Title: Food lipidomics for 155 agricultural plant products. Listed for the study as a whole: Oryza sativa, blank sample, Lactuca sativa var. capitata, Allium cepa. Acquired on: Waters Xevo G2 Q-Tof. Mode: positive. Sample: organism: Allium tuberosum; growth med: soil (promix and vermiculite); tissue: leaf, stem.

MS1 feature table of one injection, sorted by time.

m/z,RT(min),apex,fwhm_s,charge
887.569,5.32,1.2e3,7,-
862.630,5.32,7.1e2,14,-
859.639,5.32,5.3e2,5,-
784.576,5.36,1.6e3,35,-
868.643,5.36,1.2e3,7,-
954.580,5.36,1.1e3,8,-
391.284,5.36,1.0e3,22,-
716.515,5.36,8.3e2,17,-
782.649,5.36,5.6e2,9,-
688.498,5.36,5.6e2,11,-
603.505,5.36,3.6e2,11,-
568.414,5.36,3.0e2,10,-
783.585,5.38,1.5e3,18,-
313.271,5.38,1.2e3,8,-
780.559,5.38,1.0e3,20,-
679.621,5.38,8.6e2,14,-
364.309,5.38,6.0e2,9,-
149.022,5.38,6.0e2,18,-
810.586,5.38,3.3e2,7,-
787.603,5.40,1.6e3,8,-
555.448,5.40,4.8e2,7,-
830.659,5.40,4.6e2,13,-
327.305,5.40,3.3e2,12,-
874.556,5.43,1.0e3,8,-
842.592,5.43,5.2e2,8,-
692.522,5.43,2.9e2,18,-
594.517,5.47,1.1e3,6,-
690.507,5.47,8.5e2,34,-
790.629,5.47,6.7e2,17,-
1020.784,5.47,6.0e2,8,-
597.427,5.47,4.6e2,11,-
407.371,5.47,3.2e2,8,-
177.165,5.47,2.9e2,18,-
870.625,5.50,8.0e2,25,-
688.480,5.50,5.1e2,19,-
908.533,5.53,8.5e2,9,1
937.533,5.53,4.3e2,7,-
551.423,5.57,1.5e3,22,-
953.607,5.57,4.5e2,9,-
603.531,5.60,1.4e3,9,1
846.603,5.60,5.7e2,10,-
550.421,5.60,4.7e2,11,-
593.592,5.62,1.5e3,6,-
715.511,5.62,4.0e2,17,-
882.644,5.64,9.1e2,16,-
781.552,5.64,5.6e2,23,-
574.552,5.64,4.6e2,8,-
241.200,5.64,2.8e2,9,-
740.681,5.65,3.8e2,5,-
881.613,5.65,3.0e2,9,-
391.290,5.67,9.4e2,4,-
885.544,5.67,7.9e2,16,-
757.557,5.67,7.9e2,9,-
188.958,5.67,7.9e2,61,-
688.496,5.67,5.5e2,9,-
1054.791,5.67,5.1e2,6,-
917.564,5.67,4.9e2,4,-
704.625,5.67,4.8e2,4,-
874.643,5.68,1.0e3,11,-
690.515,5.68,8.7e2,7,-
555.453,5.68,4.6e2,8,-
1576.189,5.68,4.3e2,6,-
118.090,5.68,2.8e2,13,-
190.955,5.69,7.3e2,7,-
995.781,5.69,6.0e2,6,-
1003.767,5.69,4.7e2,6,-
536.417,5.69,3.7e2,6,-
535.424,5.70,9.6e2,7,-
691.503,5.70,6.0e2,5,-
980.787,5.70,5.0e2,9,-
631.588,5.70,4.2e2,5,-
908.516,5.72,4.3e2,10,-
705.623,5.72,4.0e2,10,-
827.618,5.73,1.6e3,10,-
780.550,5.73,1.4e3,24,1
894.685,5.73,1.3e3,6,-
149.026,5.73,8.8e2,14,-
1000.744,5.73,7.1e2,5,1
804.679,5.73,7.1e2,5,-
645.610,5.73,6.8e2,7,-
787.597,5.73,6.1e2,9,1
761.575,5.73,5.5e2,8,-
812.597,5.73,5.2e2,7,-
690.493,5.73,5.2e2,10,-
942.736,5.73,3.5e2,6,-
1004.759,5.73,2.8e2,6,-
241.203,5.73,2.6e2,10,-
869.552,5.75,1.6e3,9,1
856.634,5.75,5.8e2,8,-
890.602,5.75,5.2e2,7,-
203.177,5.75,4.2e2,29,-
945.609,5.75,2.5e2,10,-
784.650,5.77,1.6e3,7,1
1192.832,5.77,1.0e3,8,-
392.286,5.77,5.1e2,7,-
279.161,5.77,2.6e2,10,-
614.568,5.79,6.1e2,5,-
874.543,5.79,4.3e2,11,-
715.498,5.79,2.8e2,7,-
915.572,5.79,2.7e2,11,-
